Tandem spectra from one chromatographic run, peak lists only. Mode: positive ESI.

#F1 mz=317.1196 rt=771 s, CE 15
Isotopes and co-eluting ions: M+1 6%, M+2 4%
peaks = [
    (137.925,639),
    (184.972,611),
    (191.033,583),
    (246.091,417),
    (263.117,417),
    (279.086,805),
    (281.170,1000),
    (288.105,805)
]

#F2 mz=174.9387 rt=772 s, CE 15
peaks = [
    (117.046,523),
    (119.063,261),
    (122.084,1000),
    (135.014,308),
    (144.088,292),
    (150.102,308),
    (159.105,261),
    (160.096,631),
    (161.090,246)
]

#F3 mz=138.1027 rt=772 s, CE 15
peaks = [
    (122.086,1000),
    (138.102,783)
]

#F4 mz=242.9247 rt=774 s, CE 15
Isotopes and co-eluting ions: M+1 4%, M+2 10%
peaks = [
    (124.089,410),
    (134.927,262),
    (135.091,325),
    (142.057,394),
    (144.078,262),
    (154.064,574),
    (174.107,312),
    (176.107,344),
    (177.115,377),
    (186.101,459),
    (188.106,246),
    (188.121,361),
    (190.131,508),
    (190.168,426),
    (199.950,229),
    (212.094,262),
    (219.089,312),
    (221.124,426),
    (240.201,1000)
]

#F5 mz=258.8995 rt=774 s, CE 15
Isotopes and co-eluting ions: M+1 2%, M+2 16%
peaks = [
    (108.068,565),
    (124.091,326),
    (133.076,609),
    (161.081,457),
    (173.116,413),
    (176.087,649),
    (176.095,478),
    (178.134,587),
    (185.106,348),
    (189.069,348),
    (196.207,413),
    (201.111,348),
    (202.126,609),
    (203.101,457),
    (203.140,326),
    (214.135,457),
    (216.126,304),
    (217.134,478),
    (217.908,431),
    (219.120,1000),
    (235.113,522)
]

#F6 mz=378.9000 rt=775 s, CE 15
peaks = [
    (171.062,242),
    (182.056,205),
    (205.980,183),
    (256.013,1000),
    (266.228,183),
    (266.953,171),
    (276.151,756),
    (319.310,256),
    (333.183,305),
    (341.014,183)
]

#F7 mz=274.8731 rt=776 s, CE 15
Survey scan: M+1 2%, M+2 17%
peaks = [
    (121.076,65),
    (128.060,123),
    (147.036,79),
    (160.112,123),
    (173.051,322),
    (188.053,68),
    (194.094,68),
    (196.114,82),
    (201.047,1000),
    (216.115,62),
    (219.057,51),
    (224.744,55),
    (234.107,86),
    (252.841,65)
]

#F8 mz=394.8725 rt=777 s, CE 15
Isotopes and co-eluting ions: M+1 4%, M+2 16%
peaks = [
    (103.856,531),
    (147.968,729),
    (156.866,395),
    (180.800,691),
    (200.773,704),
    (239.133,444),
    (242.932,1000),
    (244.090,568),
    (249.214,457),
    (257.876,494),
    (267.021,407),
    (274.287,531),
    (278.969,481),
    (321.016,444),
    (324.730,444),
    (325.079,506),
    (330.361,531),
    (343.993,395),
    (346.064,778),
    (349.035,407),
    (357.013,506),
    (377.370,679)
]

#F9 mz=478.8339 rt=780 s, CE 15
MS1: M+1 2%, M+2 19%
peaks = [
    (122.924,484),
    (216.834,1000),
    (229.942,968),
    (328.939,452),
    (421.196,613),
    (444.748,516)
]

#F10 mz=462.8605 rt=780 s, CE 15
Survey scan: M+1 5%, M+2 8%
peaks = [
    (106.949,1000),
    (122.920,615),
    (132.987,533),
    (172.143,369),
    (184.978,307),
    (251.087,369),
    (448.292,307)
]

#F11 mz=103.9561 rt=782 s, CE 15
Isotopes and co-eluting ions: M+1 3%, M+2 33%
peaks = [
    (102.086,1000)
]

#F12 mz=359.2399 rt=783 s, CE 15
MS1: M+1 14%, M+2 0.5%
peaks = [
    (105.031,486),
    (152.041,648),
    (162.185,622),
    (164.110,865),
    (219.874,405),
    (249.048,541),
    (298.132,378),
    (312.241,405),
    (312.387,622),
    (313.193,378),
    (313.937,703),
    (328.127,486),
    (337.273,1000),
    (351.950,405)
]

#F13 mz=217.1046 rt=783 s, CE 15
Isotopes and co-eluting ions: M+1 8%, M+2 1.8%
peaks = [
    (133.076,421),
    (142.064,649),
    (145.088,316),
    (147.191,281),
    (148.098,313),
    (159.093,579),
    (160.086,316),
    (174.100,456),
    (179.138,456),
    (188.175,438),
    (192.123,562),
    (200.108,333),
    (200.118,298),
    (204.083,597),
    (217.106,1000)
]

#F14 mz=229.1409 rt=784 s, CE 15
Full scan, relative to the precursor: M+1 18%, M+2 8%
peaks = [
    (107.061,392),
    (118.069,326),
    (135.091,326),
    (147.081,1000),
    (148.086,479),
    (149.080,500),
    (162.101,519),
    (169.155,892),
    (174.108,544),
    (186.088,326),
    (186.102,566),
    (188.119,348),
    (202.108,392),
    (213.128,409),
    (214.158,653),
    (229.140,871)
]

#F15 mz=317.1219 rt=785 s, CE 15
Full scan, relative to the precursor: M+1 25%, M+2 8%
peaks = [
    (122.086,240),
    (145.939,202),
    (168.026,184),
    (176.109,178),
    (180.936,194),
    (185.033,225),
    (195.898,186),
    (202.102,481),
    (203.832,225),
    (205.959,233),
    (212.786,194),
    (213.104,202),
    (214.053,535),
    (215.139,225),
    (219.200,248),
    (234.074,295),
    (243.888,186),
    (300.865,225),
    (301.898,202),
    (304.948,326),
    (309.032,225),
    (317.120,1000)
]

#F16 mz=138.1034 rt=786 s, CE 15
peaks = [
    (123.058,1000),
    (138.104,952)
]

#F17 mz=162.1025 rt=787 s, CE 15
peaks = [
    (104.053,442),
    (105.047,527),
    (107.059,326),
    (107.131,419),
    (110.083,651),
    (113.039,558),
    (120.084,628),
    (132.077,419),
    (135.064,349),
    (136.099,503),
    (162.101,1000)
]

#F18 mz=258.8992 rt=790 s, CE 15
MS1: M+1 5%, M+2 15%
peaks = [
    (108.069,306),
    (110.878,388),
    (115.052,1000),
    (117.033,306),
    (129.059,449),
    (130.058,836),
    (136.088,306),
    (138.105,571),
    (139.123,347),
    (144.842,367),
    (145.894,612),
    (158.998,326),
    (173.111,286),
    (175.079,324),
    (180.123,306),
    (186.103,469),
    (192.080,428),
    (211.884,306),
    (216.122,408),
    (220.144,286)
]

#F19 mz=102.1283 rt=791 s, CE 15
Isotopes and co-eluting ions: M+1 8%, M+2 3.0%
peaks = [
    (102.129,1000),
    (102.485,938)
]

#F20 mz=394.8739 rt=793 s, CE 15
peaks = [
    (133.956,466),
    (146.962,524),
    (183.785,515),
    (190.048,340),
    (206.933,311),
    (244.297,553),
    (255.900,524),
    (262.961,379),
    (267.160,330),
    (274.880,427),
    (275.117,408),
    (275.152,330),
    (289.720,301),
    (291.895,311),
    (335.850,330),
    (339.714,476),
    (357.143,874),
    (367.181,330),
    (368.435,1000),
    (369.920,359),
    (375.003,631),
    (391.043,388)
]

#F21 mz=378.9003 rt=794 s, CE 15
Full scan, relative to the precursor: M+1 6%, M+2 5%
peaks = [
    (141.850,203),
    (147.023,212),
    (173.087,322),
    (234.857,280),
    (237.117,161),
    (268.034,153),
    (270.098,161),
    (286.105,153),
    (301.736,136),
    (305.126,212),
    (321.132,305),
    (321.719,220),
    (330.701,1000),
    (354.331,186),
    (366.852,136),
    (370.797,127)
]

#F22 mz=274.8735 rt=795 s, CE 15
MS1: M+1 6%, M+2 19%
peaks = [
    (110.058,524),
    (128.060,386),
    (129.058,631),
    (134.073,562),
    (139.829,438),
    (144.083,579),
    (148.085,403),
    (152.128,930),
    (171.037,860),
    (172.102,597),
    (173.051,807),
    (195.006,349),
    (201.047,507),
    (201.111,579),
    (213.118,1000),
    (215.133,579),
    (217.133,631),
    (219.061,404),
    (228.250,474),
    (232.160,719),
    (258.104,333),
    (261.111,474)
]

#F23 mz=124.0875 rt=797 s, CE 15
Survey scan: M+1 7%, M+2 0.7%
peaks = [
    (100.868,396),
    (102.964,830),
    (104.074,283),
    (104.082,396),
    (104.962,340),
    (107.060,264),
    (109.112,472),
    (109.848,302),
    (110.030,321),
    (110.148,660),
    (114.018,415),
    (114.035,358),
    (117.111,1000),
    (119.846,396),
    (124.087,660)
]

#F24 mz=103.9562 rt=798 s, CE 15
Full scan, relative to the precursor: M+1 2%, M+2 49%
peaks = [
    (104.105,1000)
]

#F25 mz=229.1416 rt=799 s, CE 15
peaks = [
    (104.048,154),
    (108.059,105),
    (109.074,154),
    (131.057,294),
    (133.079,105),
    (147.094,147),
    (148.086,825),
    (156.057,105),
    (159.091,245),
    (159.106,126),
    (172.090,217),
    (173.083,378),
    (185.079,203),
    (188.091,259),
    (202.158,266),
    (213.115,1000),
    (218.153,168),
    (229.142,147)
]

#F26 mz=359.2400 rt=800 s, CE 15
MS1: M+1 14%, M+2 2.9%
peaks = [
    (125.092,77),
    (143.086,70),
    (175.990,111),
    (229.135,56),
    (278.141,111),
    (300.141,64),
    (304.137,70),
    (314.213,114),
    (359.243,1000)
]

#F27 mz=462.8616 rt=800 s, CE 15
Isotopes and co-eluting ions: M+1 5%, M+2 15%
peaks = [
    (106.951,444),
    (122.926,1000),
    (123.084,106),
    (124.923,127),
    (149.026,106),
    (174.937,268),
    (190.914,106),
    (198.963,120),
    (200.862,120),
    (215.124,169),
    (242.953,289),
    (243.943,141),
    (267.055,225),
    (269.038,218),
    (311.084,134),
    (355.087,169),
    (357.370,183),
    (359.208,148),
    (383.322,134),
    (387.308,190)
]

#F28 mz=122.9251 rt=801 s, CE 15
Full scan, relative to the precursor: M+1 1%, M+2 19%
peaks = [
    (104.003,512),
    (106.006,512),
    (106.972,439),
    (109.008,805),
    (111.095,439),
    (111.930,342),
    (114.030,557),
    (118.928,463),
    (120.163,1000)
]

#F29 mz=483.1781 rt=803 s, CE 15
peaks = [
    (144.078,62),
    (166.875,62),
    (168.985,100),
    (194.981,65),
    (202.962,128),
    (202.968,89),
    (221.030,89),
    (226.099,79),
    (237.117,72),
    (258.088,89),
    (262.119,86),
    (265.839,65),
    (314.283,65),
    (360.191,124),
    (371.055,110),
    (408.184,69),
    (415.155,79),
    (417.202,89),
    (425.222,69),
    (426.507,124),
    (452.690,89),
    (483.176,1000)
]

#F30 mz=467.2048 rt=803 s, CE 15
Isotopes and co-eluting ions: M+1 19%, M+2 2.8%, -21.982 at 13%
peaks = [
    (180.894,64),
    (198.967,241),
    (223.975,60),
    (242.951,109),
    (242.959,152),
    (262.028,80),
    (295.318,103),
    (299.274,199),
    (311.090,500),
    (312.093,80),
    (313.090,99),
    (350.116,73),
    (355.072,94),
    (355.082,496),
    (356.083,103),
    (379.668,76),
    (386.432,71),
    (391.007,89),
    (398.242,60),
    (423.001,101),
    (435.160,80),
    (467.205,1000)
]

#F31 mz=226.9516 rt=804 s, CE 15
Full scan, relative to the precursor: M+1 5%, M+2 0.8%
peaks = [
    (117.044,125),
    (118.067,415),
    (119.062,141),
    (127.030,193),
    (143.957,163),
    (145.079,200),
    (146.078,141),
    (148.087,370),
    (149.071,401),
    (149.081,231),
    (160.090,119),
    (169.064,156),
    (169.098,230),
    (170.087,126),
    (171.075,119),
    (172.087,1000),
    (173.095,156),
    (189.112,711),
    (199.132,119),
    (213.117,231),
    (214.102,296),
    (214.115,363)
]

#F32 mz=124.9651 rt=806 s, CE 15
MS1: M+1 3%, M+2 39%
peaks = [
    (122.632,1000)
]

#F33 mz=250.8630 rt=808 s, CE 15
peaks = [
    (106.912,380),
    (111.985,940),
    (113.965,656),
    (123.911,300),
    (133.086,420),
    (133.912,380),
    (136.871,1000),
    (136.880,358),
    (149.870,460),
    (152.112,319),
    (152.875,420),
    (152.895,440),
    (156.066,560),
    (167.084,360),
    (169.862,280),
    (170.860,440),
    (181.879,540),
    (191.088,440),
    (196.041,320),
    (210.944,460),
    (212.051,476),
    (212.140,380)
]

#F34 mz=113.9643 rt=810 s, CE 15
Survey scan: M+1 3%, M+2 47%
peaks = [
    (103.486,1000),
    (103.878,692),
    (104.608,923),
    (109.244,577),
    (109.518,577),
    (110.913,847),
    (112.113,577)
]

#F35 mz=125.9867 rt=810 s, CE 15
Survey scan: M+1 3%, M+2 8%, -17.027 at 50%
peaks = [
    (102.047,821),
    (102.696,536),
    (109.769,1000)
]

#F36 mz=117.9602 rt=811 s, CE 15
peaks = [
    (107.075,1000)
]

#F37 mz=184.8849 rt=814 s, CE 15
peaks = [
    (100.935,88),
    (101.951,255),
    (102.956,76),
    (132.905,38),
    (145.916,40),
    (171.099,53),
    (177.208,1000)
]

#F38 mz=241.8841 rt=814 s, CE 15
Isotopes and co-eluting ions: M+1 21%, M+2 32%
peaks = [
    (101.948,1000),
    (114.959,222),
    (116.952,364),
    (129.958,697),
    (129.971,273),
    (132.965,303),
    (141.886,333),
    (148.906,288),
    (156.893,364),
    (161.885,242),
    (172.861,348),
    (180.061,288),
    (185.912,500),
    (190.868,314),
    (193.874,227),
    (200.857,773),
    (223.030,606),
    (229.073,227)
]

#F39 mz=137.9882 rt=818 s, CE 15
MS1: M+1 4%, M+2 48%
peaks = [
    (111.946,455),
    (115.057,636),
    (118.997,485),
    (127.151,568),
    (133.098,1000),
    (134.966,485)
]

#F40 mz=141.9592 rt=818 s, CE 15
peaks = [
    (100.955,696),
    (103.956,1000)
]

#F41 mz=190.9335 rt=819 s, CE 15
peaks = [
    (112.954,641),
    (131.909,1000),
    (133.864,638),
    (141.932,871),
    (152.906,484),
    (175.921,613)
]

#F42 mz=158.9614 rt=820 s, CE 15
peaks = [
    (113.965,714),
    (143.074,905),
    (155.413,1000)
]

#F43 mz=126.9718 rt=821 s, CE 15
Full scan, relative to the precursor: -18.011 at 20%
peaks = [
    (105.671,718),
    (112.847,1000),
    (114.890,897),
    (120.205,510),
    (122.466,923)
]

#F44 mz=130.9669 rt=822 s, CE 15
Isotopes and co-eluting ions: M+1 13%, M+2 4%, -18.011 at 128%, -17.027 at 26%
peaks = [
    (106.063,1000)
]

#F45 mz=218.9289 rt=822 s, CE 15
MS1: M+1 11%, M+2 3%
peaks = [
    (116.929,722),
    (120.959,652),
    (128.062,909),
    (135.973,373),
    (136.933,419),
    (151.924,237),
    (151.928,707),
    (159.955,419),
    (179.869,396),
    (184.898,1000),
    (189.021,349),
    (192.895,722)
]

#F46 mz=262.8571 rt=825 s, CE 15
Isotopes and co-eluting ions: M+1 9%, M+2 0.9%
peaks = [
    (109.969,163),
    (114.916,134),
    (116.907,128),
    (130.909,329),
    (132.106,407),
    (132.904,582),
    (133.912,1000),
    (134.170,139),
    (134.916,128),
    (141.841,163),
    (146.994,291),
    (149.928,163),
    (150.913,379),
    (151.923,681),
    (152.926,378),
    (168.918,163),
    (170.876,314),
    (188.060,169),
    (205.949,128),
    (232.825,168),
    (247.994,215),
    (250.132,134)
]

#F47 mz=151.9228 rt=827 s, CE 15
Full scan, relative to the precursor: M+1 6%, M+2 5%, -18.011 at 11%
peaks = [
    (111.112,567),
    (111.969,1000),
    (113.941,500),
    (113.965,526),
    (131.976,500)
]

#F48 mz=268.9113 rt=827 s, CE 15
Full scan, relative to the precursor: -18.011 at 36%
peaks = [
    (126.877,238),
    (128.874,161),
    (130.912,287),
    (132.905,1000),
    (137.867,140),
    (142.891,126),
    (144.867,126),
    (162.881,140),
    (169.912,140),
    (172.089,147),
    (177.902,273),
    (185.978,161),
    (187.862,224),
    (188.240,168),
    (192.915,280),
    (196.870,168),
    (203.885,210),
    (206.904,140),
    (207.820,182),
    (215.788,147),
    (229.883,126),
    (241.833,294)
]

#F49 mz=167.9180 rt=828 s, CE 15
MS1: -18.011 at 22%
peaks = [
    (108.958,164),
    (108.962,354),
    (112.957,1000),
    (141.961,243),
    (142.068,370),
    (163.024,235),
    (165.075,259)
]

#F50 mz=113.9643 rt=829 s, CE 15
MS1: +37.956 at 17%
peaks = [
    (103.040,471),
    (107.439,441),
    (110.902,1000),
    (111.250,529)
]

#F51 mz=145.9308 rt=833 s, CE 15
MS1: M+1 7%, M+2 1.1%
peaks = [
    (102.932,578),
    (129.036,781),
    (136.091,1000)
]

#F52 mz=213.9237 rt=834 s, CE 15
peaks = [
    (100.932,1000),
    (101.990,347),
    (112.041,333),
    (112.952,361),
    (114.972,208),
    (118.946,208),
    (133.930,306),
    (134.951,222),
    (135.904,194),
    (152.903,219)
]

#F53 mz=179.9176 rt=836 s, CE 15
peaks = [
    (100.932,808),
    (108.003,1000),
    (113.970,577),
    (141.961,757),
    (176.896,769)
]

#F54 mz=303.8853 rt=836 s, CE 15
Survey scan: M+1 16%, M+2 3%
peaks = [
    (111.871,136),
    (113.871,65),
    (127.863,69),
    (128.872,1000),
    (129.876,79),
    (144.869,147),
    (162.060,60),
    (172.862,605),
    (174.878,67),
    (190.879,65),
    (204.835,291),
    (206.867,79),
    (208.882,53),
    (209.873,150),
    (209.905,76),
    (210.870,60),
    (211.868,83),
    (213.071,67),
    (213.795,60),
    (227.882,162),
    (227.890,131),
    (284.922,65)
]

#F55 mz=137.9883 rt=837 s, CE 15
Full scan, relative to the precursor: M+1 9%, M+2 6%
peaks = [
    (106.982,1000),
    (110.839,737),
    (120.353,658),
    (122.715,605),
    (127.008,435),
    (130.524,869),
    (133.344,526)
]

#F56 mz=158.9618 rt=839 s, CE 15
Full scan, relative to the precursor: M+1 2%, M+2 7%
peaks = [
    (108.236,1000)
]

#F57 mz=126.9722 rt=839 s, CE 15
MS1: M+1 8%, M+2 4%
peaks = [
    (111.925,926),
    (124.386,1000)
]

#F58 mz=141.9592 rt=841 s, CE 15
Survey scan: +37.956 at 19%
peaks = [
    (102.013,472),
    (105.310,528),
    (106.384,1000),
    (107.879,556),
    (110.229,611),
    (121.741,722),
    (132.245,528)
]

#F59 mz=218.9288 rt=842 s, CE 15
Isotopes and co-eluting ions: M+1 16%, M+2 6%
peaks = [
    (118.922,519),
    (133.910,1000),
    (140.956,692),
    (146.073,623),
    (151.923,899),
    (155.964,623),
    (179.961,519)
]

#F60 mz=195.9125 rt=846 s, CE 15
peaks = [
    (108.961,500),
    (112.138,579),
    (113.964,836),
    (116.976,947),
    (117.935,710),
    (119.092,816),
    (122.966,816),
    (136.971,790),
    (137.102,447),
    (138.048,737),
    (143.109,494),
    (154.964,947),
    (158.879,842),
    (160.151,579),
    (163.963,631),
    (168.918,605),
    (176.898,474),
    (178.818,631),
    (178.995,1000),
    (181.024,605),
    (185.123,526),
    (187.894,579)
]

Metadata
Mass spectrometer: Waters SYNAPT G2-S
